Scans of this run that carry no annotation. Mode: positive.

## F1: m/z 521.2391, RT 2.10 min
465.1796	100
259.0139	37
213.0523	25
504.2619	12
521.2393	9
195.0405	8
147.0199	5
409.1262	5
447.1647	4
113.0001	3
448.1824	3
165.0296	3
349.2239	2
117.0103	2

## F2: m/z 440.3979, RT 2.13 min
240.1521	100
241.1540	96
423.3613	92
239.1491	57
133.0858	32
89.0609	29
134.0883	15
135.0900	12
178.1117	11
177.1107	8
179.1168	7
90.0649	7
195.1241	6
196.1260	5

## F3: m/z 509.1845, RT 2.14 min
509.1852	100
453.1225	28
223.0516	14
436.1611	13
492.2279	11
435.1620	7
379.0916	5
397.0625	5
321.0323	4
380.1019	3
324.0388	3
279.1151	3
335.1804	3
238.9501	2

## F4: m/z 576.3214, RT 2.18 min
576.3237	100
88.1126	25
531.2731	13
119.0846	6
411.1803	3
397.2000	3
263.1269	3
133.0654	2
553.2690	1
433.1565	1
412.1777	1
88.0760	1
559.2770	1
553.2512	1

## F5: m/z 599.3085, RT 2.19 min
599.3088	100
531.2719	63
119.0872	19
219.1769	13
69.0464	13
397.2033	11
539.1816	9
470.2300	8
495.1623	7
582.2639	6
477.1376	5
217.1590	5
477.1823	4
411.1620	3

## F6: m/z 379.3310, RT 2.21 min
275.0040	100
319.2152	59
214.9498	56
256.9677	26
214.9595	16

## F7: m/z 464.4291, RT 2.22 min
88.1129	100
464.4282	82
447.3548	24
447.2175	14
431.0756	14
171.1334	4
356.0578	3

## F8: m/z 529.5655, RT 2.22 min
59.0635	100
512.1954	68
113.0978	65
417.1602	56
459.1686	40
511.1911	30
95.0832	26
395.2110	21
361.0942	20
335.1786	19
487.2185	18
473.1287	17
473.2001	17
215.1423	16

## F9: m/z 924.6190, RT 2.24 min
394.3534	100
377.3269	57
195.1227	26
924.6175	13
531.2828	3
531.2626	2

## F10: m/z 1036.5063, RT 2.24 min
531.2764	100
548.3013	45
1036.5085	27
397.1982	4
119.0869	3
307.1171	3
263.1275	2

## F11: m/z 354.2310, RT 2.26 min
295.1947	100
313.2060	31
354.2322	28
314.2176	6
296.2009	4

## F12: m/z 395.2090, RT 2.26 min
378.3310	100
195.1227	94
196.1250	37
377.1956	36
313.1750	27
295.1961	25
133.0847	21
354.1958	18
331.1656	13
89.0589	12
354.2181	11
134.0882	9
139.0020	7
354.1743	6

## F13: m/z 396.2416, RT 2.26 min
295.1938	100
313.2042	46
355.2166	17
336.2244	5
373.2254	4
331.2164	3

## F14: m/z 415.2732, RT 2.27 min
295.1933	100
313.2033	33
355.2146	24
373.2245	8
331.2170	3
296.1980	3
119.0878	3
314.2050	3

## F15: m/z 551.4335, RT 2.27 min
534.2853	100
551.4303	97
295.1933	97
313.2044	53
119.0852	27
120.0891	12
533.2860	11
414.1948	10
238.1682	9
237.1629	7
235.1508	7
413.1905	5
400.2010	5
533.2186	5

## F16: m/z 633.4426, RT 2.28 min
573.4144	100
591.4229	32
377.2000	16
355.2805	9
453.1794	5
395.2065	5
574.4268	3
592.3992	2

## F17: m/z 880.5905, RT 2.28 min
531.2716	100
548.3038	75
880.5829	30
350.3258	21
397.1966	16
151.0953	14
333.2997	7
307.1191	6
411.1690	6
263.1309	4
119.0841	4
350.2093	3
133.0651	3
633.4431	3

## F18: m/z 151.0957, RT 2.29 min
151.0917	100
122.0937	100
105.0682	90
134.0955	77
89.0616	54
109.0768	38
67.0604	22
133.0910	21
55.0601	13
74.9579	8

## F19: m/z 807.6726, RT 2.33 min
551.4294	100
747.3851	69
807.6708	64
765.3892	36
313.2034	33
295.1970	32
551.2203	22
569.4675	18
746.3989	16
337.2411	15
649.4000	13
745.3847	12
569.4378	11
295.1833	11

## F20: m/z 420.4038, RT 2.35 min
171.1372	100
88.1129	15
403.3075	12
420.4070	6
371.1053	6
385.3172	5
335.1916	4
57.0755	4
73.0385	3
338.2379	3
355.0760	3
403.1524	3
237.0846	3
313.0001	2

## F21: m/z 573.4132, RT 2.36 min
453.1830	100
471.1938	60
384.3187	51
383.3170	20
513.1991	20
356.2925	14
511.1712	13
355.2807	9
469.1383	9
412.3659	8
529.1966	7
102.1305	6
155.1404	6
88.1139	6

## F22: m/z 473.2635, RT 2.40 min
473.2646	100
413.2204	90
59.0624	30
297.1432	20
414.2219	16
353.2043	5
414.2816	5
431.2359	5
315.1406	3

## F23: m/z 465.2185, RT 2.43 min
235.1470	100
331.1474	82
237.1630	39
220.1254	30
223.1472	15
465.2168	7
197.0704	7
420.9524	6
281.1053	5
355.2907	4
313.1240	4
225.0645	4
149.0531	4
361.2029	4

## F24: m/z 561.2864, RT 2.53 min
561.2818	100
59.0636	15
455.1721	8
479.1994	7
475.1728	6
501.2103	3
440.9489	2
438.9093	2
559.4777	2
440.9622	2
440.1743	2
433.1860	1
414.9093	1
290.9664	1

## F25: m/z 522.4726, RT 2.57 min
522.4718	100
88.1129	67
378.2753	12
379.1016	11
350.2371	10
328.2683	10
355.2795	10
361.2122	10
505.2409	9
505.2199	7
356.3007	6
356.2817	5
377.2607	5
327.2607	4

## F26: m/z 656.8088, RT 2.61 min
639.3116	100
637.3055	42
583.2480	40
581.2433	15
527.1857	10
656.8105	9
582.2460	9
654.3326	5
525.1783	4
526.1826	4
638.3102	3
337.0247	2
394.0895	2

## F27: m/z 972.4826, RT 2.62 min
637.3052	100
654.3319	29
972.4822	19
581.2424	14

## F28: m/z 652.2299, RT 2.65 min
635.2897	100
643.2993	7
579.2449	7
637.3091	5
579.2161	5
652.2297	4

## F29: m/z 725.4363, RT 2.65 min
88.1132	100
637.3048	56
695.3021	33
89.1171	19
638.3094	17
686.7920	17
581.2461	11
656.7905	8
582.2511	7
659.2698	6
696.3522	6
659.2977	5
660.2924	5
665.7760	4

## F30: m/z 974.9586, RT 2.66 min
637.3046	100
659.2876	66
974.9582	61
654.3322	19
581.2449	14
638.3082	12
639.3087	10
640.3181	5
966.4446	4
655.3375	3
525.1857	2

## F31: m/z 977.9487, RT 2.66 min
659.2866	100
977.9370	88
660.2917	42
659.7873	5

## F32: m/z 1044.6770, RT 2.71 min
637.3054	100
408.3677	78
654.3302	42
391.3420	39
974.9333	21
195.1219	16
581.2443	10
975.9367	9
391.2842	6
1014.4574	5
975.4296	5
659.2791	3
1000.4709	2
525.1826	2

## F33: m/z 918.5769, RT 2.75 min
637.3064	100
918.5795	76
581.2437	28
531.2750	9
282.2800	7
525.1791	5
727.3988	4
661.2870	3
691.3347	3
901.4236	2

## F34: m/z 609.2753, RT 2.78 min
609.2726	100
549.2032	19
467.1994	7
193.1228	7
553.2227	6
147.1168	6
257.0937	5
567.2242	3
553.1989	3
361.1000	3
271.2065	2
338.9660	2
353.1905	2
489.2393	2

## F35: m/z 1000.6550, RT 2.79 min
364.3435	100
1000.6552	61
151.0974	59
347.3156	34
655.3127	16
876.5659	14
669.3383	12
468.2677	10
754.6396	4
701.4487	4

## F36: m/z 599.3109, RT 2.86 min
531.2743	100
599.3094	74
69.0468	25
119.0854	22
397.2020	12
411.1837	8
263.1260	7
235.1538	3
537.2173	3
59.0637	3
538.9551	2
531.3134	2

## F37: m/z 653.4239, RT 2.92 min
653.4219	100
219.1736	99
636.2956	73
580.3379	29
524.2684	29
636.4012	26
580.2317	21
123.0910	18
163.1102	9
556.4344	8
591.0460	7
524.1620	7
468.2069	5
636.4568	4

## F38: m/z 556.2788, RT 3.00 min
539.2570	100
159.0804	18
373.1029	11
483.1971	9
357.0684	6
175.0152	5
231.0792	5
371.1068	4
355.0717	4
267.0016	4
107.0510	3
372.0974	3
268.9997	3
253.1226	3

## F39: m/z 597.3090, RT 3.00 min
597.3068	100
537.2885	13
455.1393	13
59.0628	9
403.2025	3
372.9399	3
517.3880	3
555.3199	2

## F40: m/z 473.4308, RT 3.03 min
88.1128	100
473.4304	37
413.2612	5
59.0636	4

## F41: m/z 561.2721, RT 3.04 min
113.0976	100
561.2641	40
352.9500	26
500.9375	24
501.1334	24
95.0891	10

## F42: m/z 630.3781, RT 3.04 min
630.3759	100
531.2765	74
100.1128	18
119.0870	10
397.2007	7
133.0643	4
263.1307	3
411.1743	3
517.0045	3
495.1940	3
613.4371	3
307.1168	2
613.3776	2
397.2294	2

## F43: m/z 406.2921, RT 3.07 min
406.2891	100
347.1566	18
266.1678	12
223.0670	11
201.1546	10
389.1041	9
371.2838	9
271.9478	8
389.2391	5
266.1845	4
201.1436	3

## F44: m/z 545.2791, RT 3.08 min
435.1706	100
229.0008	44
384.3217	21
545.2806	21
379.1122	13
165.0321	12
183.0457	12
356.2876	9
355.2887	8
230.9313	3
383.3087	3
155.1416	2
183.0331	2
137.1349	2

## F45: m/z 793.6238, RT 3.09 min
408.3099	100
221.1743	31
362.3046	25
250.1795	20
391.2772	5

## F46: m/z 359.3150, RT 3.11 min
342.0943	100
298.9516	61
256.9620	52
311.3026	23
275.9798	21
274.9819	21
359.3155	12
128.9555	7
259.0101	5

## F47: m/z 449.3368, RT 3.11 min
449.3394	100
59.0634	74
367.2827	32
238.9677	15

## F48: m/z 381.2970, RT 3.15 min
381.2966	100
172.9426	11
260.9656	10
260.9507	8
323.2251	4
214.9883	1
196.1262	1

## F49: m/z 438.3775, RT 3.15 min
239.1519	100
438.3839	91
421.3587	63
338.2037	47
397.2542	46
397.2971	32
133.0845	20
89.0644	16
195.1228	15
420.1919	14
352.3128	10
151.0930	10
133.0952	6
257.9654	6

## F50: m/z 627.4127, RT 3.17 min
219.1737	100
627.4042	51
610.3981	6
567.2032	5
523.1790	5
59.0682	5
565.2469	4
521.2390	4
211.1304	2
505.1739	2

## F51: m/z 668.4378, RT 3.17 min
608.4971	100
323.2253	91
324.2284	76
310.2169	31
668.4341	28
341.2348	26
342.2379	25
309.2170	25
327.2218	21
309.2029	18
383.2483	17
626.5073	16
607.4984	13
328.2276	12

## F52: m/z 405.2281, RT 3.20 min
405.2276	100
323.2242	38
341.2341	16
59.0659	3
345.2157	3
323.2505	3

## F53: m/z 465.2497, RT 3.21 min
405.2324	100
323.2279	43
465.2542	21
341.2430	15
423.2373	12
423.2503	8
383.2501	8
401.2552	6
401.2843	6
181.0168	5
321.2528	5
448.1606	4
400.2332	2

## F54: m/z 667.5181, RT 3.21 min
667.5148	100
323.2254	43
607.4948	39
341.2365	16
309.2116	14
383.2504	6
327.2197	5
625.5295	3
359.2456	2
605.5651	2
367.2811	1
401.2639	1
625.4958	1

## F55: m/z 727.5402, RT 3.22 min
667.5174	100
443.2672	26
607.4971	18
323.2248	18
309.2100	13
383.2490	10
727.5368	9
341.2345	6
327.2217	5
685.5375	3
625.5034	2

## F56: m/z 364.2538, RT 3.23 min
329.2949	100
323.2257	86
347.3079	72
341.2358	34
255.2590	19
253.2493	11
254.2566	10
328.2937	7
71.0894	5
57.0746	4
254.2752	4
327.2843	4
327.2958	4
109.0991	3

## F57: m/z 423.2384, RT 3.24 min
341.1958	100
323.2227	52
170.9979	17
423.2356	12
185.0119	11
173.0109	11
400.2242	8
156.9750	8
153.0254	5
341.2511	4

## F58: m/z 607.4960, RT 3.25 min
323.2260	100
607.4980	83
341.2361	40
219.1755	8
487.2318	7
547.2415	6
262.9766	5
263.0899	4
359.2517	3

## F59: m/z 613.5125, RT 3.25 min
329.2428	100
613.5095	12
488.0591	3
553.2496	2

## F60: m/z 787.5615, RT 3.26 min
443.2700	100
667.5163	78
787.5553	62
727.5315	60
309.2111	21
727.4678	13
503.2165	9
653.5125	9
383.2346	8
503.3068	7
668.5211	6
383.2494	5
327.2229	5
443.1921	5

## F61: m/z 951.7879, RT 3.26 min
667.5162	100
951.7870	22
607.4968	14
323.2239	6
891.7656	5
685.5242	3
891.7892	3
309.2135	3
625.5125	2
383.2428	2

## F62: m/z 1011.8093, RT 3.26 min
667.5173	100
1011.8107	75
951.7897	13
727.5385	10
685.5306	7
951.7166	3
653.5043	3
727.5727	3
635.4919	3
727.4542	3
668.5217	2
951.7468	2
383.2421	2

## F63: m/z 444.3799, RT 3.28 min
444.3797	100
59.0632	89
324.2289	37
323.2262	13
342.2411	12
384.2506	10
310.2124	6
341.2353	5
402.2557	4
328.2241	2
309.2087	2

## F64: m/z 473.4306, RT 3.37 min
88.1125	100
413.2627	83
473.4308	63
59.0636	57
414.2663	46
415.2823	10
293.1847	3

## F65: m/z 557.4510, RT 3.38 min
557.4558	100
59.0627	48
374.1013	19
371.2188	13
413.2872	10
372.2297	10
513.2546	7
358.0674	6
133.0856	6
266.9901	5

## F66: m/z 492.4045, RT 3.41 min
102.1283	100
363.1714	32
475.2955	31
492.4025	28
419.2366	22
307.1092	16
251.0453	5
88.1144	3
411.0864	3
363.1953	3
369.0111	3
60.0835	2

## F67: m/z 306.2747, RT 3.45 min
306.2776	100
219.1754	22
113.0589	14
288.1999	5
227.2070	4
171.1399	4
62.9848	3
57.0725	2
88.1132	1

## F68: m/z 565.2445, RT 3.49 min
565.2485	100
509.1835	43
223.0517	18
215.1430	15
453.1161	14
397.0690	13
279.1138	11
504.9350	4
503.2492	4
335.1938	2
143.0841	2
324.9772	1

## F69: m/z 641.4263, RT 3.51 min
219.1745	100
641.4231	55
250.1770	2
624.4058	2

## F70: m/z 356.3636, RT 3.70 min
59.0637	100
298.3125	50
161.0997	12
102.1305	5
339.3249	4

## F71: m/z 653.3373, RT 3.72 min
636.3248	100
653.3369	48
369.1805	47
580.2598	16
524.2052	11
597.2165	10
580.2817	9
447.1728	7
541.1579	6
181.0246	6
635.3250	5
523.1943	5
579.2708	5
219.1730	4

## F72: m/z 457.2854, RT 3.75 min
457.2877	100
401.2234	64
397.2703	28
323.2234	22
337.2442	18
397.2944	17
345.1576	16
415.3171	12
337.2653	11
285.1685	10
415.2957	9
180.9846	7
173.0506	5
59.0642	3

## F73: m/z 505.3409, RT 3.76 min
505.3403	100
133.0667	25
59.0636	22
470.3503	12
386.2639	11
127.1174	6
323.2215	5
59.0732	4

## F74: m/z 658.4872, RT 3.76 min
658.4879	100
177.0910	29
459.2548	6
133.0652	3
656.8292	2
459.2883	1
309.1684	1
268.1852	1

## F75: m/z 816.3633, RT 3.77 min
665.2628	100
816.3578	70
781.3165	24
799.3528	24
799.3284	22
133.0652	14
647.2609	14
417.1664	9
535.2137	5
515.1711	5
459.1326	5
249.1118	4
645.2213	4
772.2655	3

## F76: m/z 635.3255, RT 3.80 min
635.3226	100
523.1990	24
579.2614	19
467.1387	9
163.1120	5
219.1726	4
335.1725	2
579.2881	2
626.9760	2
223.0513	2
413.2700	2
271.2304	1
149.0293	1
510.9231	1

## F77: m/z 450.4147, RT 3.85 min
59.0629	100
347.3187	24
450.4091	15
60.0659	12
433.3857	9
341.0511	7
151.0981	5
329.3009	3
433.1549	3
149.0215	3
60.0851	2
390.2477	2

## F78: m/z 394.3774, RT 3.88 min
59.0632	100
394.3749	35
151.0272	31
149.0233	29
150.0294	28
195.1219	20
377.3319	18
152.0316	16
169.0402	7
282.1759	5
377.2526	5
57.0724	4
133.0874	4
273.9485	4

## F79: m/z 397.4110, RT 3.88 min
285.1644	100
173.0425	88
256.9640	81
155.0334	69
59.0623	60
88.1142	48
323.2281	17
60.0646	16
379.2330	14
216.9462	11
338.3419	11
380.3098	9
321.3102	8
274.9726	8

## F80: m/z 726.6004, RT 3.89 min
391.2832	100
149.0232	29
414.2691	16
336.1287	14
413.2656	11
279.1655	10
335.1231	10
726.6036	9
167.0319	9
261.1482	8
335.1323	7
398.2998	6
335.1153	3

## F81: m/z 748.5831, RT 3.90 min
413.2660	100
748.5745	17
358.3038	15
341.0961	5
358.3781	4
411.9345	3
731.2178	2
358.3249	2
301.1499	2
507.1783	2

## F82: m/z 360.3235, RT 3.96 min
360.3247	100
163.0758	53
105.0339	12
214.9533	9
343.1505	8
105.0682	6
343.1750	5
122.0950	4
232.9685	3
258.9681	3
127.1095	2
199.1290	2
343.2285	2
97.1028	1

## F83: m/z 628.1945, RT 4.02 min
371.1013	100
355.0697	86
628.1931	46
445.1196	28
223.0634	22
281.0516	18
266.9977	14
341.0181	14
429.0905	13
593.1599	9
297.0802	8
611.2915	4
241.0725	3
73.0486	3

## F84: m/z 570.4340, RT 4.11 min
570.4384	100
177.0909	62
371.2065	12
133.0643	6
553.4313	2
221.1281	2
535.4821	2
371.2256	2
133.0844	2
445.0117	2
568.6000	1

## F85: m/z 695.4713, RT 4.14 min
580.5357	100
695.4661	26
219.1753	25
678.4445	18
489.1727	5
579.5227	4
242.1146	4
433.1419	4
489.1917	4
433.1216	3
678.4108	3
425.1974	2
571.2384	2
59.0630	2

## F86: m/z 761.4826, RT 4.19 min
761.4849	100
219.1745	86
744.4571	10
179.1066	4
688.3943	3

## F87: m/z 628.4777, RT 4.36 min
628.4800	100
177.0905	34
611.4245	14
467.4015	8
355.0688	7
415.2317	7
371.0984	7
439.3813	6
445.1173	4
281.0470	3
355.2861	3
133.0640	3
223.0604	3
485.3473	2

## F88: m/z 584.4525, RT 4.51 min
584.4595	100
177.0900	74
371.2072	13
133.0635	10
540.3484	8
247.0149	4
247.1680	3
133.0846	2

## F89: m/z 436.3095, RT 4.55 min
436.3125	100
376.2894	64
394.3029	21
374.2709	8
419.3148	5
149.0236	3
392.2875	3
391.2772	3
98.9758	2
275.1646	2
394.3242	1
372.2459	1
208.1047	1

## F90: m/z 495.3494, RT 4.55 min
436.3125	100
413.2697	88
376.2812	26
413.2537	24
394.2953	23
495.3493	7
478.2944	7
436.3645	7
374.2690	6
423.2841	4
374.9396	4
301.1328	4
392.2997	2

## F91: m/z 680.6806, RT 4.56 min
343.3487	100
680.6758	26
574.2711	9
645.4989	5
59.0624	5
663.4359	3

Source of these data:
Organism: Homo sapiens
Study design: Human vitreous was collected during surgery from patients with different eye diseases and profiled for amino acids and lipids. The design compares diagnosis groups: epiretinal membrane, proliferative diabetic retinopathy and retinal detachment. No treatments were applied.
Method: positive mode
Material: vitreous body
Clinical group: retinal detachment
Study: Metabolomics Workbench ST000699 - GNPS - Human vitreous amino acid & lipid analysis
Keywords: Metabolomics Workbench, ST000699, MS analysis
